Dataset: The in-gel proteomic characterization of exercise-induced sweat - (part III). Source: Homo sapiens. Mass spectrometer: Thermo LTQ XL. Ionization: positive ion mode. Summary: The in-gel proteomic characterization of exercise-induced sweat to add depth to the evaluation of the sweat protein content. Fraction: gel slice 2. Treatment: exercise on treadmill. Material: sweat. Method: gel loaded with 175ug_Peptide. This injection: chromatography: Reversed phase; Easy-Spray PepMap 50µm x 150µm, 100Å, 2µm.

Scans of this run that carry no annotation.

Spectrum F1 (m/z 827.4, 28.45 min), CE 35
| m/z | rel. int. |
|---|---|
| 375.2 | 5 |
| 407.1 | 5 |
| 434.8 | 6 |
| 538.3 | 8 |
| 566.3 | 6 |
| 609.3 | 11 |
| 616.1 | 11 |
| 617.2 | 4 |
| 618.1 | 8 |
| 681.3 | 7 |
| 713.0 | 12 |
| 767.5 | 5 |
| 768.8 | 5 |
| 779.0 | 5 |
| 781.0 | 6 |
| 783.7 | 11 |
| 784.7 | 4 |
| 787.0 | 4 |
| 789.0 | 6 |
| 791.0 | 8 |
| 791.8 | 5 |
| 796.6 | 10 |
| 797.4 | 4 |
| 800.3 | 4 |
| 805.3 | 4 |
| 807.2 | 6 |
| 808.0 | 7 |
| 809.2 | 100 |

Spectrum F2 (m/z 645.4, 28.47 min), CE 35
| m/z | rel. int. |
|---|---|
| 531.0 | 5 |
| 550.8 | 4 |
| 551.6 | 3 |
| 567.3 | 5 |
| 580.9 | 3 |
| 583.2 | 3 |
| 584.3 | 3 |
| 585.3 | 4 |
| 600.2 | 3 |
| 601.2 | 9 |
| 607.0 | 3 |
| 608.6 | 4 |
| 609.3 | 4 |
| 610.3 | 6 |
| 611.4 | 3 |
| 613.8 | 4 |
| 614.6 | 5 |
| 615.5 | 4 |
| 617.3 | 3 |
| 622.7 | 4 |
| 623.5 | 10 |
| 625.0 | 5 |
| 626.4 | 9 |
| 627.3 | 100 |
| 628.4 | 76 |
| 634.9 | 3 |
| 635.8 | 8 |
| 637.0 | 3 |

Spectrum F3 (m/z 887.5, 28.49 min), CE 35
| m/z | rel. int. |
|---|---|
| 758.5 | 24 |
| 772.3 | 8 |
| 773.0 | 11 |
| 785.1 | 4 |
| 824.8 | 6 |
| 826.5 | 5 |
| 827.3 | 9 |
| 840.8 | 6 |
| 842.5 | 25 |
| 843.5 | 22 |
| 848.6 | 5 |
| 850.5 | 11 |
| 851.4 | 19 |
| 852.5 | 5 |
| 856.7 | 10 |
| 857.4 | 18 |
| 859.7 | 4 |
| 860.7 | 6 |
| 864.1 | 5 |
| 865.1 | 6 |
| 866.1 | 7 |
| 867.1 | 10 |
| 868.1 | 13 |
| 868.9 | 58 |
| 869.6 | 100 |
| 870.6 | 17 |
| 873.0 | 5 |
| 875.1 | 7 |

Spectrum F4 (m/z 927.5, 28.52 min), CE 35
| m/z | rel. int. |
|---|---|
| 293.2 | 8 |
| 342.3 | 8 |
| 359.3 | 23 |
| 395.1 | 13 |
| 406.1 | 14 |
| 541.2 | 13 |
| 551.1 | 7 |
| 569.2 | 17 |
| 616.4 | 8 |
| 634.4 | 11 |
| 637.2 | 13 |
| 640.3 | 8 |
| 651.4 | 9 |
| 654.4 | 9 |
| 813.0 | 16 |
| 882.2 | 8 |
| 883.3 | 8 |
| 888.8 | 8 |
| 891.3 | 11 |
| 892.1 | 10 |
| 892.8 | 17 |
| 894.8 | 7 |
| 897.4 | 12 |
| 898.3 | 7 |
| 907.5 | 15 |
| 908.8 | 60 |
| 909.6 | 58 |
| 910.5 | 100 |

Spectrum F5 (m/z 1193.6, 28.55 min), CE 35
| m/z | rel. int. |
|---|---|
| 371.3 | 4 |
| 422.2 | 6 |
| 531.7 | 4 |
| 535.1 | 8 |
| 604.0 | 10 |
| 618.1 | 4 |
| 645.2 | 6 |
| 659.5 | 5 |
| 663.4 | 4 |
| 717.3 | 10 |
| 728.6 | 6 |
| 762.3 | 7 |
| 772.5 | 79 |
| 845.4 | 5 |
| 883.5 | 21 |
| 901.6 | 100 |
| 944.6 | 8 |
| 1031.0 | 4 |
| 1078.6 | 4 |
| 1131.7 | 9 |
| 1133.7 | 5 |
| 1149.7 | 60 |
| 1156.9 | 8 |
| 1157.8 | 13 |
| 1158.8 | 12 |
| 1174.5 | 9 |
| 1175.6 | 82 |
| 1176.7 | 36 |

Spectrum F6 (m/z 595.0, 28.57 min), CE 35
| m/z | rel. int. |
|---|---|
| 265.0 | 9 |
| 266.1 | 42 |
| 352.0 | 26 |
| 386.0 | 9 |
| 418.1 | 75 |
| 448.4 | 17 |
| 466.2 | 9 |
| 475.1 | 30 |
| 480.9 | 15 |
| 488.1 | 11 |
| 500.9 | 16 |
| 513.2 | 14 |
| 549.1 | 17 |
| 550.2 | 14 |
| 551.1 | 17 |
| 559.1 | 27 |
| 564.5 | 25 |
| 565.7 | 13 |
| 566.8 | 12 |
| 572.2 | 14 |
| 573.3 | 10 |
| 574.2 | 9 |
| 575.1 | 18 |
| 576.4 | 95 |
| 577.2 | 100 |
| 578.1 | 42 |
| 585.5 | 48 |
| 586.5 | 12 |

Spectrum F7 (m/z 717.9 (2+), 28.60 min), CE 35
| m/z | rel. int. |
|---|---|
| 512.4 | 22 |
| 567.3 | 9 |
| 653.2 | 17 |
| 661.3 | 9 |
| 672.1 | 15 |
| 679.8 | 15 |
| 680.5 | 29 |
| 681.5 | 20 |
| 682.4 | 14 |
| 687.4 | 10 |
| 688.2 | 18 |
| 696.0 | 29 |
| 696.7 | 12 |
| 699.6 | 65 |
| 700.5 | 100 |
| 701.5 | 23 |
| 708.8 | 45 |
| 709.7 | 53 |
| 755.4 | 22 |
| 756.5 | 12 |
| 868.5 | 12 |
| 923.6 | 35 |
| 924.6 | 15 |
| 996.7 | 16 |
| 1052.5 | 10 |
| 1165.7 | 26 |
| 1166.7 | 15 |
| 1260.6 | 10 |

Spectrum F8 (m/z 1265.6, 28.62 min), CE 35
| m/z | rel. int. |
|---|---|
| 607.2 | 22 |
| 769.4 | 17 |
| 772.3 | 14 |
| 855.4 | 40 |
| 953.8 | 24 |
| 955.6 | 19 |
| 971.5 | 28 |
| 985.0 | 22 |
| 1002.6 | 16 |
| 1066.4 | 32 |
| 1079.5 | 15 |
| 1084.6 | 25 |
| 1102.5 | 16 |
| 1136.4 | 14 |
| 1166.0 | 19 |
| 1167.7 | 14 |
| 1169.4 | 18 |
| 1204.5 | 22 |
| 1205.5 | 29 |
| 1220.0 | 37 |
| 1221.0 | 60 |
| 1221.8 | 21 |
| 1225.7 | 17 |
| 1229.1 | 34 |
| 1232.8 | 24 |
| 1246.8 | 99 |
| 1247.8 | 100 |
| 1248.8 | 34 |

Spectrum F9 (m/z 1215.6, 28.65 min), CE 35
| m/z | rel. int. |
|---|---|
| 489.3 | 3 |
| 593.2 | 3 |
| 610.3 | 4 |
| 709.4 | 11 |
| 710.4 | 5 |
| 823.3 | 3 |
| 830.4 | 3 |
| 840.5 | 4 |
| 905.4 | 4 |
| 941.3 | 4 |
| 951.4 | 4 |
| 1015.2 | 3 |
| 1051.6 | 4 |
| 1059.7 | 54 |
| 1069.2 | 4 |
| 1111.9 | 3 |
| 1123.7 | 4 |
| 1153.0 | 3 |
| 1153.9 | 3 |
| 1154.7 | 4 |
| 1155.7 | 11 |
| 1162.5 | 3 |
| 1171.7 | 10 |
| 1179.7 | 6 |
| 1180.6 | 11 |
| 1195.2 | 3 |
| 1197.5 | 100 |
| 1198.6 | 16 |

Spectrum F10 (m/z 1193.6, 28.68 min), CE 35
| m/z | rel. int. |
|---|---|
| 422.1 | 6 |
| 432.4 | 7 |
| 531.4 | 5 |
| 604.2 | 10 |
| 615.2 | 5 |
| 633.9 | 6 |
| 642.1 | 6 |
| 663.3 | 7 |
| 717.4 | 9 |
| 728.6 | 5 |
| 772.5 | 67 |
| 845.3 | 7 |
| 883.7 | 16 |
| 901.5 | 100 |
| 944.5 | 7 |
| 962.5 | 6 |
| 1132.8 | 10 |
| 1133.6 | 6 |
| 1149.6 | 59 |
| 1151.2 | 7 |
| 1156.8 | 8 |
| 1157.6 | 16 |
| 1158.7 | 22 |
| 1169.2 | 5 |
| 1170.8 | 6 |
| 1174.9 | 27 |
| 1175.6 | 77 |
| 1176.6 | 46 |

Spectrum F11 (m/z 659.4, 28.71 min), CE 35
| m/z | rel. int. |
|---|---|
| 494.2 | 4 |
| 544.8 | 9 |
| 564.9 | 5 |
| 565.9 | 3 |
| 573.1 | 4 |
| 581.5 | 4 |
| 587.2 | 3 |
| 598.4 | 5 |
| 599.6 | 4 |
| 612.6 | 3 |
| 614.2 | 3 |
| 615.3 | 6 |
| 620.3 | 3 |
| 621.1 | 4 |
| 623.0 | 14 |
| 624.3 | 9 |
| 627.9 | 3 |
| 629.1 | 11 |
| 631.4 | 3 |
| 636.6 | 5 |
| 637.5 | 4 |
| 638.9 | 7 |
| 640.0 | 4 |
| 640.9 | 55 |
| 641.6 | 100 |
| 642.5 | 84 |
| 643.7 | 3 |
| 650.3 | 13 |

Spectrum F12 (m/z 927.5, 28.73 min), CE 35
| m/z | rel. int. |
|---|---|
| 293.3 | 11 |
| 359.3 | 15 |
| 456.0 | 8 |
| 569.4 | 18 |
| 634.4 | 13 |
| 637.3 | 10 |
| 812.9 | 22 |
| 813.9 | 8 |
| 867.2 | 9 |
| 869.3 | 8 |
| 874.6 | 11 |
| 879.3 | 8 |
| 881.5 | 13 |
| 883.4 | 8 |
| 887.8 | 9 |
| 888.8 | 12 |
| 891.0 | 29 |
| 892.2 | 20 |
| 894.8 | 9 |
| 897.2 | 13 |
| 900.5 | 17 |
| 902.7 | 14 |
| 905.1 | 13 |
| 906.3 | 12 |
| 907.6 | 18 |
| 908.7 | 73 |
| 909.5 | 75 |
| 910.5 | 100 |

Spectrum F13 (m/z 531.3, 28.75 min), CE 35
| m/z | rel. int. |
|---|---|
| 175.1 | 4 |
| 282.1 | 3 |
| 314.3 | 8 |
| 331.3 | 3 |
| 415.2 | 4 |
| 417.2 | 5 |
| 436.9 | 5 |
| 437.9 | 3 |
| 442.1 | 3 |
| 451.3 | 5 |
| 469.2 | 4 |
| 485.2 | 4 |
| 486.6 | 6 |
| 487.3 | 14 |
| 488.2 | 5 |
| 489.2 | 3 |
| 492.9 | 3 |
| 495.0 | 9 |
| 496.1 | 7 |
| 497.3 | 4 |
| 501.1 | 6 |
| 502.2 | 3 |
| 503.1 | 3 |
| 504.3 | 3 |
| 510.9 | 7 |
| 512.4 | 19 |
| 513.4 | 100 |
| 521.9 | 10 |

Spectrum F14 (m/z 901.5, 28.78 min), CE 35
| m/z | rel. int. |
|---|---|
| 553.4 | 6 |
| 642.4 | 4 |
| 652.3 | 4 |
| 772.5 | 21 |
| 786.8 | 10 |
| 787.7 | 4 |
| 826.3 | 4 |
| 840.1 | 5 |
| 841.2 | 7 |
| 848.5 | 5 |
| 854.7 | 5 |
| 856.5 | 6 |
| 857.6 | 14 |
| 862.7 | 4 |
| 865.2 | 15 |
| 866.0 | 7 |
| 867.1 | 4 |
| 869.4 | 6 |
| 870.1 | 4 |
| 871.2 | 13 |
| 873.8 | 6 |
| 881.1 | 8 |
| 882.6 | 42 |
| 883.6 | 100 |
| 884.7 | 9 |
| 885.9 | 4 |
| 886.8 | 7 |
| 891.6 | 4 |

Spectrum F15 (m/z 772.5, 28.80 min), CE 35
| m/z | rel. int. |
|---|---|
| 656.7 | 15 |
| 657.8 | 33 |
| 659.0 | 11 |
| 677.2 | 10 |
| 690.2 | 24 |
| 701.2 | 11 |
| 708.8 | 11 |
| 718.2 | 10 |
| 725.7 | 12 |
| 727.8 | 11 |
| 728.5 | 24 |
| 732.0 | 15 |
| 734.1 | 10 |
| 736.1 | 32 |
| 737.3 | 17 |
| 739.8 | 14 |
| 740.7 | 46 |
| 741.7 | 24 |
| 742.7 | 21 |
| 749.9 | 49 |
| 750.7 | 37 |
| 751.9 | 17 |
| 753.3 | 43 |
| 753.9 | 84 |
| 754.6 | 100 |
| 755.4 | 38 |
| 756.6 | 11 |
| 762.4 | 23 |

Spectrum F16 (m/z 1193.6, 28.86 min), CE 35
| m/z | rel. int. |
|---|---|
| 422.2 | 8 |
| 716.8 | 6 |
| 717.5 | 10 |
| 737.5 | 5 |
| 762.3 | 7 |
| 772.6 | 54 |
| 863.3 | 6 |
| 865.8 | 5 |
| 883.7 | 14 |
| 901.6 | 79 |
| 944.4 | 8 |
| 1020.7 | 6 |
| 1030.7 | 5 |
| 1078.8 | 5 |
| 1100.9 | 5 |
| 1130.9 | 6 |
| 1131.9 | 6 |
| 1133.2 | 6 |
| 1148.9 | 13 |
| 1149.8 | 54 |
| 1154.5 | 11 |
| 1157.0 | 10 |
| 1157.6 | 16 |
| 1158.6 | 13 |
| 1172.4 | 5 |
| 1174.0 | 12 |
| 1175.5 | 100 |
| 1176.8 | 34 |

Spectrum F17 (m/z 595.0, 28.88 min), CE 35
| m/z | rel. int. |
|---|---|
| 266.0 | 20 |
| 352.2 | 12 |
| 418.0 | 37 |
| 466.5 | 6 |
| 475.1 | 13 |
| 481.1 | 8 |
| 488.1 | 8 |
| 500.9 | 11 |
| 513.3 | 10 |
| 536.9 | 5 |
| 549.0 | 6 |
| 550.1 | 8 |
| 551.1 | 9 |
| 556.9 | 7 |
| 558.5 | 9 |
| 559.2 | 14 |
| 564.6 | 9 |
| 567.4 | 5 |
| 572.6 | 9 |
| 574.2 | 5 |
| 575.0 | 13 |
| 576.3 | 50 |
| 577.1 | 100 |
| 578.1 | 21 |
| 580.0 | 6 |
| 585.2 | 30 |
| 586.1 | 20 |
| 586.8 | 7 |

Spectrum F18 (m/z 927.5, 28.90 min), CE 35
| m/z | rel. int. |
|---|---|
| 359.3 | 15 |
| 541.3 | 8 |
| 551.3 | 7 |
| 568.8 | 8 |
| 569.4 | 10 |
| 780.8 | 7 |
| 790.6 | 9 |
| 812.4 | 13 |
| 813.2 | 14 |
| 867.3 | 10 |
| 880.5 | 19 |
| 881.2 | 8 |
| 883.2 | 16 |
| 886.9 | 7 |
| 888.7 | 14 |
| 890.6 | 15 |
| 891.3 | 11 |
| 892.5 | 17 |
| 895.0 | 13 |
| 895.9 | 14 |
| 897.3 | 17 |
| 903.8 | 8 |
| 905.9 | 8 |
| 907.0 | 17 |
| 908.6 | 79 |
| 909.5 | 100 |
| 910.6 | 59 |
| 912.2 | 8 |

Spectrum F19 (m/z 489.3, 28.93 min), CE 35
| m/z | rel. int. |
|---|---|
| 230.2 | 6 |
| 242.0 | 5 |
| 248.2 | 34 |
| 326.3 | 4 |
| 343.2 | 12 |
| 358.4 | 4 |
| 359.2 | 5 |
| 376.2 | 4 |
| 395.3 | 4 |
| 401.1 | 11 |
| 402.2 | 4 |
| 427.0 | 4 |
| 442.9 | 4 |
| 444.0 | 4 |
| 445.1 | 9 |
| 446.2 | 5 |
| 453.1 | 16 |
| 454.3 | 20 |
| 459.1 | 5 |
| 460.3 | 5 |
| 461.1 | 6 |
| 468.9 | 5 |
| 470.2 | 18 |
| 471.2 | 100 |
| 472.3 | 12 |
| 479.5 | 4 |
| 480.3 | 4 |
| 488.9 | 7 |

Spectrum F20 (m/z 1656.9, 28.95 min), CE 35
| m/z | rel. int. |
|---|---|
| 795.7 | 6 |
| 919.4 | 6 |
| 937.0 | 5 |
| 961.3 | 5 |
| 1153.8 | 31 |
| 1205.0 | 5 |
| 1266.4 | 5 |
| 1294.8 | 9 |
| 1363.6 | 7 |
| 1381.7 | 7 |
| 1402.7 | 5 |
| 1436.5 | 27 |
| 1453.8 | 21 |
| 1464.7 | 9 |
| 1482.5 | 10 |
| 1519.1 | 13 |
| 1519.9 | 5 |
| 1536.8 | 100 |
| 1582.6 | 8 |
| 1596.9 | 16 |
| 1610.1 | 5 |
| 1612.8 | 19 |
| 1620.8 | 11 |
| 1622.1 | 19 |
| 1623.0 | 7 |
| 1637.7 | 5 |
| 1638.8 | 84 |
| 1639.9 | 38 |

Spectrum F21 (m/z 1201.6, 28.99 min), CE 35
| m/z | rel. int. |
|---|---|
| 572.5 | 6 |
| 758.5 | 3 |
| 958.7 | 1 |
| 990.6 | 1 |
| 1027.5 | 1 |
| 1045.5 | 10 |
| 1094.5 | 1 |
| 1141.4 | 3 |
| 1142.2 | 1 |
| 1155.1 | 1 |
| 1156.7 | 1 |
| 1157.3 | 2 |
| 1158.0 | 2 |
| 1165.1 | 2 |
| 1165.7 | 5 |
| 1166.7 | 4 |
| 1167.6 | 2 |
| 1170.4 | 1 |
| 1171.6 | 1 |
| 1182.5 | 5 |
| 1183.7 | 62 |
| 1184.6 | 100 |
| 1185.6 | 1 |

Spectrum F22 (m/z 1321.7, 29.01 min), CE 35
| m/z | rel. int. |
|---|---|
| 576.3 | 24 |
| 597.4 | 12 |
| 615.3 | 11 |
| 689.2 | 13 |
| 710.5 | 9 |
| 760.5 | 20 |
| 882.5 | 9 |
| 989.3 | 10 |
| 1058.6 | 12 |
| 1076.5 | 12 |
| 1139.5 | 12 |
| 1157.2 | 15 |
| 1175.5 | 14 |
| 1193.5 | 9 |
| 1207.7 | 11 |
| 1212.8 | 9 |
| 1230.6 | 16 |
| 1232.8 | 14 |
| 1276.7 | 21 |
| 1277.6 | 12 |
| 1285.8 | 10 |
| 1286.4 | 9 |
| 1291.5 | 15 |
| 1298.0 | 12 |
| 1301.1 | 11 |
| 1302.7 | 26 |
| 1303.5 | 100 |
| 1304.8 | 14 |

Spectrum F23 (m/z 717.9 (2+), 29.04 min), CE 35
| m/z | rel. int. |
|---|---|
| 512.4 | 9 |
| 603.9 | 9 |
| 626.4 | 7 |
| 653.1 | 13 |
| 658.4 | 7 |
| 671.6 | 11 |
| 678.5 | 8 |
| 680.5 | 19 |
| 681.4 | 15 |
| 682.3 | 13 |
| 687.3 | 17 |
| 688.4 | 6 |
| 690.5 | 7 |
| 696.2 | 27 |
| 697.4 | 12 |
| 698.5 | 7 |
| 699.2 | 68 |
| 700.2 | 100 |
| 701.3 | 15 |
| 708.2 | 9 |
| 709.1 | 27 |
| 755.5 | 13 |
| 923.5 | 18 |
| 996.7 | 9 |
| 1052.6 | 8 |
| 1165.5 | 15 |
| 1166.6 | 7 |
| 1260.6 | 9 |

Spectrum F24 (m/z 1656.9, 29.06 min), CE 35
| m/z | rel. int. |
|---|---|
| 823.5 | 9 |
| 840.4 | 9 |
| 919.7 | 9 |
| 940.0 | 12 |
| 1052.4 | 12 |
| 1153.6 | 27 |
| 1222.9 | 9 |
| 1282.9 | 11 |
| 1297.8 | 12 |
| 1381.7 | 10 |
| 1436.9 | 18 |
| 1453.9 | 16 |
| 1464.7 | 14 |
| 1482.8 | 12 |
| 1519.3 | 14 |
| 1536.7 | 100 |
| 1579.1 | 9 |
| 1579.9 | 11 |
| 1594.7 | 14 |
| 1596.8 | 32 |
| 1604.1 | 15 |
| 1608.8 | 17 |
| 1612.9 | 59 |
| 1620.7 | 20 |
| 1621.6 | 30 |
| 1626.7 | 9 |
| 1638.8 | 87 |
| 1639.4 | 9 |

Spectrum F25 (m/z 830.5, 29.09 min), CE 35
| m/z | rel. int. |
|---|---|
| 342.2 | 7 |
| 489.4 | 7 |
| 500.3 | 6 |
| 684.0 | 9 |
| 693.9 | 7 |
| 702.7 | 7 |
| 716.0 | 15 |
| 719.0 | 6 |
| 728.0 | 21 |
| 770.7 | 6 |
| 772.7 | 7 |
| 783.1 | 6 |
| 784.0 | 11 |
| 786.4 | 12 |
| 793.9 | 30 |
| 794.8 | 11 |
| 799.0 | 7 |
| 800.2 | 6 |
| 802.9 | 11 |
| 806.8 | 10 |
| 808.1 | 9 |
| 808.9 | 7 |
| 810.1 | 23 |
| 811.2 | 14 |
| 812.0 | 100 |
| 812.7 | 61 |
| 813.6 | 28 |
| 820.4 | 7 |

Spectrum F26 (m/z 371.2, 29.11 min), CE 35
| m/z | rel. int. |
|---|---|
| 208.1 | 5 |
| 215.2 | 3 |
| 222.1 | 3 |
| 224.2 | 3 |
| 225.1 | 11 |
| 243.1 | 22 |
| 253.1 | 3 |
| 256.4 | 3 |
| 257.1 | 6 |
| 270.2 | 4 |
| 276.8 | 7 |
| 325.3 | 5 |
| 327.1 | 8 |
| 328.0 | 4 |
| 330.0 | 5 |
| 335.1 | 5 |
| 336.2 | 9 |
| 337.1 | 7 |
| 339.0 | 3 |
| 341.2 | 4 |
| 342.4 | 6 |
| 343.1 | 10 |
| 351.0 | 3 |
| 352.5 | 34 |
| 353.1 | 100 |
| 354.1 | 51 |
| 355.2 | 4 |
| 371.0 | 7 |

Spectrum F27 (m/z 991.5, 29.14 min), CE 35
| m/z | rel. int. |
|---|---|
| 339.4 | 6 |
| 375.2 | 6 |
| 390.3 | 6 |
| 408.1 | 17 |
| 454.2 | 100 |
| 538.4 | 34 |
| 588.4 | 8 |
| 589.2 | 20 |
| 617.1 | 62 |
| 716.3 | 20 |
| 876.9 | 11 |
| 926.9 | 6 |
| 944.7 | 13 |
| 945.4 | 7 |
| 947.2 | 10 |
| 948.7 | 6 |
| 949.6 | 6 |
| 953.0 | 7 |
| 954.8 | 16 |
| 955.7 | 9 |
| 959.1 | 6 |
| 960.2 | 11 |
| 961.3 | 7 |
| 968.8 | 8 |
| 970.8 | 13 |
| 972.7 | 43 |
| 973.6 | 63 |
| 974.5 | 15 |

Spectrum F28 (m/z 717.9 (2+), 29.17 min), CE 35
| m/z | rel. int. |
|---|---|
| 567.2 | 6 |
| 603.0 | 12 |
| 604.0 | 11 |
| 626.2 | 7 |
| 653.2 | 11 |
| 661.2 | 6 |
| 672.1 | 10 |
| 673.2 | 12 |
| 678.4 | 8 |
| 680.3 | 29 |
| 681.6 | 37 |
| 687.3 | 19 |
| 690.1 | 7 |
| 695.9 | 12 |
| 696.7 | 18 |
| 697.7 | 10 |
| 699.6 | 100 |
| 700.6 | 75 |
| 708.6 | 32 |
| 709.4 | 14 |
| 710.1 | 6 |
| 755.4 | 15 |
| 868.5 | 7 |
| 923.5 | 16 |
| 924.6 | 6 |
| 1165.6 | 15 |
| 1166.7 | 8 |
| 1260.6 | 9 |

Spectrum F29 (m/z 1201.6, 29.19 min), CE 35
| m/z | rel. int. |
|---|---|
| 572.4 | 4 |
| 943.4 | 3 |
| 948.5 | 2 |
| 971.6 | 2 |
| 1001.7 | 3 |
| 1045.6 | 22 |
| 1073.5 | 3 |
| 1123.4 | 10 |
| 1139.6 | 2 |
| 1141.2 | 6 |
| 1143.3 | 3 |
| 1148.4 | 2 |
| 1156.3 | 4 |
| 1157.3 | 6 |
| 1158.0 | 4 |
| 1162.9 | 4 |
| 1164.6 | 5 |
| 1165.7 | 12 |
| 1166.7 | 5 |
| 1167.5 | 3 |
| 1170.7 | 2 |
| 1171.5 | 4 |
| 1172.8 | 2 |
| 1178.8 | 6 |
| 1181.2 | 4 |
| 1182.8 | 17 |
| 1183.7 | 64 |
| 1184.6 | 100 |

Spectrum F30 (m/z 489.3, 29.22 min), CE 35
| m/z | rel. int. |
|---|---|
| 230.2 | 9 |
| 242.1 | 5 |
| 248.1 | 26 |
| 326.3 | 4 |
| 343.0 | 8 |
| 358.1 | 4 |
| 359.2 | 5 |
| 374.5 | 4 |
| 376.2 | 3 |
| 394.9 | 11 |
| 396.0 | 3 |
| 401.1 | 8 |
| 427.0 | 4 |
| 430.6 | 3 |
| 443.2 | 4 |
| 445.0 | 15 |
| 446.0 | 6 |
| 452.3 | 4 |
| 453.0 | 11 |
| 454.2 | 16 |
| 458.8 | 6 |
| 460.2 | 4 |
| 461.2 | 6 |
| 469.0 | 7 |
| 470.2 | 10 |
| 471.1 | 100 |
| 472.1 | 25 |
| 479.9 | 9 |

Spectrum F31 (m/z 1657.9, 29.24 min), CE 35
| m/z | rel. int. |
|---|---|
| 823.4 | 9 |
| 1153.7 | 21 |
| 1154.8 | 12 |
| 1294.6 | 14 |
| 1419.5 | 13 |
| 1436.8 | 37 |
| 1437.9 | 24 |
| 1453.9 | 20 |
| 1454.9 | 11 |
| 1495.9 | 10 |
| 1500.5 | 10 |
| 1519.7 | 13 |
| 1536.9 | 83 |
| 1538.0 | 28 |
| 1553.4 | 12 |
| 1579.9 | 10 |
| 1594.6 | 13 |
| 1595.9 | 12 |
| 1596.9 | 14 |
| 1597.8 | 20 |
| 1612.7 | 27 |
| 1614.0 | 12 |
| 1620.9 | 13 |
| 1621.9 | 57 |
| 1627.4 | 18 |
| 1638.8 | 100 |
| 1639.9 | 98 |
| 1640.9 | 12 |

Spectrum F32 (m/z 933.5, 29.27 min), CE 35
| m/z | rel. int. |
|---|---|
| 409.2 | 3 |
| 445.3 | 3 |
| 462.4 | 28 |
| 466.2 | 3 |
| 537.4 | 4 |
| 555.3 | 5 |
| 662.4 | 4 |
| 666.3 | 4 |
| 684.3 | 7 |
| 775.4 | 7 |
| 819.0 | 4 |
| 844.5 | 5 |
| 868.5 | 3 |
| 871.6 | 6 |
| 872.7 | 3 |
| 885.5 | 6 |
| 889.0 | 6 |
| 889.6 | 20 |
| 891.5 | 5 |
| 896.8 | 6 |
| 897.6 | 9 |
| 898.6 | 12 |
| 903.5 | 8 |
| 912.9 | 3 |
| 914.1 | 9 |
| 914.9 | 21 |
| 915.6 | 100 |
| 916.6 | 24 |

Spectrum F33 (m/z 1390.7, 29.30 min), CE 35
| m/z | rel. int. |
|---|---|
| 933.5 | 5 |
| 1329.7 | 1 |
| 1354.1 | 1 |
| 1354.9 | 5 |
| 1355.8 | 5 |
| 1372.0 | 3 |
| 1372.7 | 53 |
| 1373.6 | 100 |

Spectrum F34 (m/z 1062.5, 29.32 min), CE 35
| m/z | rel. int. |
|---|---|
| 454.2 | 1 |
| 462.3 | 6 |
| 662.4 | 1 |
| 684.2 | 2 |
| 775.4 | 2 |
| 844.4 | 1 |
| 862.5 | 3 |
| 915.5 | 1 |
| 933.5 | 15 |
| 1000.0 | 1 |
| 1000.7 | 2 |
| 1014.6 | 1 |
| 1017.7 | 1 |
| 1018.6 | 5 |
| 1026.5 | 9 |
| 1027.5 | 3 |
| 1032.6 | 1 |
| 1043.9 | 9 |
| 1044.5 | 100 |
| 1045.6 | 4 |

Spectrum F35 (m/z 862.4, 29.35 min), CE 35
| m/z | rel. int. |
|---|---|
| 444.1 | 7 |
| 445.2 | 10 |
| 462.3 | 86 |
| 466.2 | 8 |
| 484.3 | 6 |
| 591.3 | 6 |
| 595.2 | 11 |
| 613.4 | 15 |
| 645.5 | 8 |
| 662.3 | 19 |
| 670.3 | 6 |
| 747.9 | 7 |
| 775.4 | 7 |
| 797.4 | 7 |
| 800.3 | 17 |
| 809.4 | 8 |
| 815.6 | 7 |
| 818.4 | 60 |
| 820.4 | 8 |
| 825.4 | 6 |
| 826.4 | 17 |
| 827.4 | 29 |
| 828.4 | 6 |
| 831.9 | 12 |
| 832.5 | 28 |
| 844.0 | 70 |
| 844.6 | 100 |
| 845.5 | 69 |

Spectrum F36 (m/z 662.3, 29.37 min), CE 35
| m/z | rel. int. |
|---|---|
| 215.1 | 3 |
| 232.2 | 40 |
| 326.1 | 3 |
| 383.2 | 3 |
| 395.0 | 3 |
| 413.3 | 4 |
| 418.2 | 4 |
| 427.2 | 3 |
| 444.2 | 6 |
| 445.3 | 9 |
| 462.3 | 100 |
| 470.2 | 3 |
| 547.9 | 3 |
| 583.3 | 3 |
| 600.2 | 7 |
| 609.4 | 4 |
| 617.8 | 7 |
| 618.5 | 16 |
| 626.3 | 9 |
| 627.3 | 18 |
| 632.1 | 4 |
| 640.0 | 4 |
| 642.2 | 4 |
| 643.7 | 20 |
| 644.5 | 46 |
| 645.4 | 24 |
| 652.6 | 10 |
| 653.4 | 4 |

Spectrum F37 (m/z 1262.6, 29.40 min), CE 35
| m/z | rel. int. |
|---|---|
| 452.1 | 3 |
| 462.3 | 14 |
| 565.2 | 4 |
| 591.4 | 3 |
| 662.3 | 4 |
| 775.6 | 4 |
| 795.3 | 4 |
| 844.5 | 3 |
| 862.5 | 5 |
| 884.4 | 3 |
| 889.5 | 4 |
| 915.6 | 6 |
| 933.6 | 77 |
| 1044.5 | 3 |
| 1062.5 | 6 |
| 1200.6 | 5 |
| 1201.5 | 3 |
| 1209.6 | 3 |
| 1217.5 | 5 |
| 1218.6 | 36 |
| 1219.7 | 3 |
| 1225.5 | 3 |
| 1226.6 | 10 |
| 1227.6 | 10 |
| 1232.7 | 15 |
| 1241.4 | 3 |
| 1244.6 | 100 |
| 1245.7 | 16 |

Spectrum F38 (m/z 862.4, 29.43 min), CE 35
| m/z | rel. int. |
|---|---|
| 413.3 | 4 |
| 445.2 | 4 |
| 462.3 | 41 |
| 484.2 | 5 |
| 595.3 | 5 |
| 613.3 | 9 |
| 662.4 | 8 |
| 670.2 | 4 |
| 747.8 | 9 |
| 775.5 | 5 |
| 797.5 | 4 |
| 800.3 | 8 |
| 815.2 | 4 |
| 816.0 | 4 |
| 817.8 | 6 |
| 818.5 | 25 |
| 820.5 | 4 |
| 826.1 | 11 |
| 827.4 | 16 |
| 828.5 | 5 |
| 830.4 | 4 |
| 831.5 | 5 |
| 832.5 | 19 |
| 839.6 | 4 |
| 842.0 | 5 |
| 843.3 | 15 |
| 844.4 | 100 |
| 845.6 | 30 |

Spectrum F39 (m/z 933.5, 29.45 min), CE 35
| m/z | rel. int. |
|---|---|
| 445.3 | 3 |
| 462.2 | 26 |
| 537.2 | 5 |
| 555.3 | 5 |
| 573.3 | 6 |
| 662.6 | 4 |
| 666.3 | 4 |
| 684.3 | 6 |
| 741.0 | 4 |
| 775.6 | 5 |
| 818.9 | 6 |
| 844.4 | 6 |
| 862.3 | 3 |
| 868.4 | 4 |
| 871.6 | 5 |
| 872.8 | 5 |
| 888.3 | 4 |
| 889.5 | 31 |
| 896.8 | 7 |
| 897.5 | 9 |
| 898.4 | 11 |
| 899.3 | 4 |
| 902.5 | 3 |
| 903.5 | 11 |
| 913.7 | 4 |
| 914.9 | 37 |
| 915.6 | 100 |
| 916.5 | 31 |

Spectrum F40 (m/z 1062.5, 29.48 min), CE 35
| m/z | rel. int. |
|---|---|
| 383.2 | 1 |
| 454.2 | 1 |
| 462.3 | 6 |
| 583.3 | 1 |
| 618.3 | 2 |
| 619.3 | 2 |
| 662.3 | 2 |
| 775.4 | 1 |
| 844.5 | 2 |
| 862.5 | 3 |
| 915.4 | 1 |
| 933.6 | 16 |
| 948.0 | 1 |
| 982.3 | 1 |
| 999.4 | 1 |
| 1000.5 | 2 |
| 1002.7 | 1 |
| 1017.8 | 3 |
| 1018.6 | 6 |
| 1025.5 | 1 |
| 1026.5 | 8 |
| 1027.6 | 2 |
| 1031.3 | 1 |
| 1032.4 | 2 |
| 1043.8 | 10 |
| 1044.6 | 100 |
| 1045.6 | 4 |

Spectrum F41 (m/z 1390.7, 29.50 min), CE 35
| m/z | rel. int. |
|---|---|
| 462.2 | 1 |
| 933.5 | 4 |
| 1329.7 | 1 |
| 1354.8 | 6 |
| 1355.7 | 5 |
| 1372.7 | 52 |
| 1373.7 | 100 |

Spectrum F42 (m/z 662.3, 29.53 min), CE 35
| m/z | rel. int. |
|---|---|
| 231.4 | 5 |
| 232.2 | 32 |
| 326.1 | 5 |
| 413.2 | 6 |
| 418.3 | 5 |
| 444.1 | 5 |
| 445.3 | 8 |
| 461.7 | 5 |
| 462.3 | 100 |
| 548.0 | 8 |
| 568.0 | 7 |
| 600.2 | 6 |
| 601.5 | 6 |
| 615.8 | 6 |
| 617.8 | 12 |
| 618.5 | 13 |
| 625.5 | 7 |
| 626.2 | 16 |
| 627.4 | 16 |
| 631.5 | 8 |
| 639.8 | 7 |
| 641.9 | 8 |
| 643.8 | 60 |
| 644.5 | 41 |
| 645.3 | 38 |
| 652.3 | 10 |
| 653.2 | 7 |
| 653.9 | 5 |

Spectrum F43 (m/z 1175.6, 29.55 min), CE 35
| m/z | rel. int. |
|---|---|
| 462.2 | 11 |
| 662.4 | 4 |
| 775.4 | 6 |
| 862.5 | 7 |
| 915.2 | 6 |
| 915.8 | 6 |
| 933.6 | 100 |
| 964.2 | 5 |
| 1012.9 | 4 |
| 1094.2 | 4 |
| 1113.6 | 5 |
| 1114.9 | 5 |
| 1128.1 | 5 |
| 1131.0 | 6 |
| 1131.6 | 22 |
| 1133.9 | 6 |
| 1135.4 | 4 |
| 1139.6 | 13 |
| 1140.6 | 12 |
| 1144.3 | 8 |
| 1145.5 | 11 |
| 1146.6 | 4 |
| 1148.0 | 5 |
| 1148.7 | 5 |
| 1151.1 | 4 |
| 1156.5 | 9 |
| 1157.5 | 77 |
| 1158.6 | 14 |

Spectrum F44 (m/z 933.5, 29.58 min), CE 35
| m/z | rel. int. |
|---|---|
| 445.3 | 3 |
| 462.4 | 25 |
| 537.3 | 3 |
| 555.5 | 6 |
| 662.5 | 6 |
| 684.2 | 4 |
| 723.3 | 4 |
| 775.4 | 9 |
| 818.5 | 5 |
| 844.6 | 4 |
| 855.6 | 3 |
| 868.3 | 4 |
| 871.4 | 6 |
| 879.2 | 4 |
| 885.5 | 7 |
| 886.9 | 5 |
| 888.7 | 5 |
| 889.6 | 26 |
| 894.6 | 5 |
| 896.9 | 6 |
| 897.7 | 9 |
| 898.5 | 9 |
| 903.5 | 10 |
| 912.8 | 5 |
| 913.9 | 7 |
| 914.9 | 39 |
| 915.6 | 100 |
| 916.7 | 19 |

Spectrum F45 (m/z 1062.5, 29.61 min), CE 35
| m/z | rel. int. |
|---|---|
| 462.3 | 6 |
| 583.1 | 1 |
| 618.5 | 1 |
| 619.4 | 2 |
| 648.6 | 1 |
| 684.2 | 2 |
| 775.6 | 2 |
| 813.3 | 1 |
| 844.4 | 2 |
| 862.5 | 4 |
| 915.5 | 1 |
| 933.5 | 17 |
| 990.8 | 1 |
| 998.4 | 1 |
| 999.6 | 2 |
| 1000.6 | 4 |
| 1002.4 | 1 |
| 1009.3 | 1 |
| 1017.7 | 4 |
| 1018.7 | 6 |
| 1020.9 | 1 |
| 1025.4 | 1 |
| 1026.6 | 10 |
| 1027.5 | 3 |
| 1032.2 | 3 |
| 1044.0 | 23 |
| 1044.6 | 100 |
| 1045.4 | 6 |

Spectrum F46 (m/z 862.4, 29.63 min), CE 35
| m/z | rel. int. |
|---|---|
| 462.3 | 26 |
| 613.3 | 5 |
| 627.2 | 4 |
| 662.4 | 6 |
| 747.7 | 10 |
| 778.3 | 4 |
| 797.6 | 4 |
| 800.6 | 4 |
| 802.4 | 4 |
| 804.5 | 4 |
| 815.4 | 4 |
| 817.8 | 7 |
| 818.6 | 23 |
| 825.8 | 17 |
| 826.7 | 7 |
| 827.5 | 10 |
| 828.5 | 7 |
| 829.7 | 5 |
| 830.6 | 8 |
| 831.6 | 7 |
| 832.4 | 13 |
| 835.0 | 5 |
| 839.5 | 4 |
| 840.4 | 4 |
| 841.6 | 7 |
| 842.3 | 5 |
| 844.2 | 100 |
| 845.5 | 27 |

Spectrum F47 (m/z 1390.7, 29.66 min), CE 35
| m/z | rel. int. |
|---|---|
| 933.6 | 7 |
| 1292.6 | 1 |
| 1312.7 | 2 |
| 1328.7 | 1 |
| 1329.6 | 1 |
| 1343.8 | 1 |
| 1353.1 | 1 |
| 1354.1 | 2 |
| 1354.9 | 7 |
| 1355.8 | 6 |
| 1356.9 | 1 |
| 1359.2 | 1 |
| 1369.5 | 1 |
| 1372.2 | 13 |
| 1372.9 | 79 |
| 1373.8 | 100 |

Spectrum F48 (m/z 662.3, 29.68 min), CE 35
| m/z | rel. int. |
|---|---|
| 232.1 | 31 |
| 383.3 | 4 |
| 445.3 | 6 |
| 462.3 | 77 |
| 526.0 | 5 |
| 547.9 | 12 |
| 565.5 | 4 |
| 568.0 | 6 |
| 568.8 | 5 |
| 600.4 | 9 |
| 602.3 | 5 |
| 604.2 | 8 |
| 609.3 | 4 |
| 615.9 | 12 |
| 618.2 | 20 |
| 623.9 | 8 |
| 626.0 | 19 |
| 627.4 | 21 |
| 629.8 | 6 |
| 632.1 | 14 |
| 640.4 | 6 |
| 641.5 | 5 |
| 642.2 | 8 |
| 643.3 | 19 |
| 644.2 | 100 |
| 645.2 | 37 |
| 652.5 | 18 |
| 653.4 | 9 |

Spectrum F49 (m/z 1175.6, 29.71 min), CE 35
| m/z | rel. int. |
|---|---|
| 462.2 | 14 |
| 775.6 | 7 |
| 862.5 | 7 |
| 916.6 | 4 |
| 933.5 | 100 |
| 1039.6 | 4 |
| 1044.3 | 4 |
| 1085.4 | 4 |
| 1093.8 | 5 |
| 1113.6 | 4 |
| 1115.5 | 6 |
| 1125.7 | 7 |
| 1127.8 | 6 |
| 1129.6 | 9 |
| 1130.9 | 5 |
| 1131.8 | 18 |
| 1136.6 | 4 |
| 1138.6 | 4 |
| 1139.8 | 23 |
| 1140.8 | 9 |
| 1142.6 | 5 |
| 1145.1 | 6 |
| 1145.8 | 8 |
| 1147.9 | 5 |
| 1156.6 | 11 |
| 1157.6 | 89 |
| 1158.7 | 8 |
| 1160.6 | 13 |

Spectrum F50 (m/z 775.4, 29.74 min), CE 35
| m/z | rel. int. |
|---|---|
| 232.1 | 14 |
| 462.3 | 37 |
| 591.3 | 10 |
| 639.0 | 9 |
| 661.0 | 20 |
| 684.0 | 7 |
| 686.5 | 7 |
| 697.0 | 12 |
| 712.6 | 8 |
| 713.6 | 13 |
| 715.6 | 9 |
| 728.7 | 17 |
| 730.9 | 15 |
| 731.5 | 23 |
| 736.1 | 8 |
| 738.9 | 32 |
| 740.3 | 16 |
| 742.9 | 18 |
| 743.6 | 9 |
| 745.3 | 8 |
| 750.6 | 9 |
| 752.1 | 14 |
| 753.1 | 29 |
| 755.2 | 7 |
| 756.7 | 100 |
| 757.5 | 84 |
| 758.4 | 37 |
| 759.9 | 11 |

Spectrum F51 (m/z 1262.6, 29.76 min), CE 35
| m/z | rel. int. |
|---|---|
| 462.3 | 7 |
| 583.3 | 8 |
| 775.7 | 5 |
| 862.3 | 7 |
| 915.4 | 12 |
| 933.5 | 100 |
| 1086.5 | 6 |
| 1147.9 | 5 |
| 1188.7 | 8 |
| 1200.9 | 15 |
| 1202.7 | 6 |
| 1210.2 | 9 |
| 1214.5 | 6 |
| 1217.6 | 5 |
| 1218.7 | 46 |
| 1220.2 | 5 |
| 1225.0 | 7 |
| 1226.4 | 11 |
| 1227.6 | 7 |
| 1229.8 | 11 |
| 1232.6 | 27 |
| 1236.0 | 11 |
| 1238.6 | 5 |
| 1241.6 | 6 |
| 1242.8 | 5 |
| 1244.0 | 31 |
| 1244.7 | 75 |
| 1245.7 | 15 |
